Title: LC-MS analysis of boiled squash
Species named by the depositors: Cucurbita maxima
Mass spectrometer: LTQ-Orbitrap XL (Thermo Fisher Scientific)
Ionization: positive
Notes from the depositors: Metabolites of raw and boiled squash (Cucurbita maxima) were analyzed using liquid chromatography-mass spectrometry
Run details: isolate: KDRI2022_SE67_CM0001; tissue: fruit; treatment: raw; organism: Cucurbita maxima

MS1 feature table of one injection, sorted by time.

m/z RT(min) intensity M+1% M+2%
440.249 24.60 2.4e6 21 2
455.191 24.68 7.9e5 21 -
679.297 24.85 6.5e6 38 8
701.279 24.85 7.7e5 36 8
158.003 25.04 7.5e5 - -
442.265 25.36 8.7e5 21 -
158.003 25.66 7.4e5 - -
195.088 25.69 1.4e6 - -
598.286 25.72 1.2e6 31 5
677.282 25.78 1.4e6 39 7
163.133 26.09 1.2e6 7 -
158.003 26.18 7.2e5 - -
674.302 26.29 1.9e6 33 6
477.212 26.29 1.0e6 28 3
495.222 26.29 7.8e5 28 4
195.088 26.80 1.2e6 - -
207.159 26.80 1.1e6 13 1
252.217 26.88 4.5e6 13 1
195.088 26.91 1.2e6 - -
195.088 27.30 1.2e6 - -
195.088 28.22 1.2e6 - -
195.088 28.39 1.3e6 - -
195.088 29.19 1.2e6 - -
195.088 29.52 1.2e6 - -
195.088 29.96 1.0e6 - -
195.088 30.54 9.8e5 - -
195.088 31.36 9.7e5 - -
540.946 33.26 1.4e6 5 -
195.088 33.47 8.9e5 - -
316.284 33.50 2.5e6 19 1
195.088 33.80 8.8e5 - -
540.612 33.99 1.5e6 13 -
195.088 34.30 8.9e5 - -
269.080 34.48 8.4e7 17 1
291.063 34.48 2.0e6 16 1
559.136 34.48 1.6e6 33 5
537.154 34.48 1.4e6 37 6
877.354 34.50 1.7e6 53 16
318.300 34.70 7.3e5 18 -
195.088 35.18 7.4e5 - -
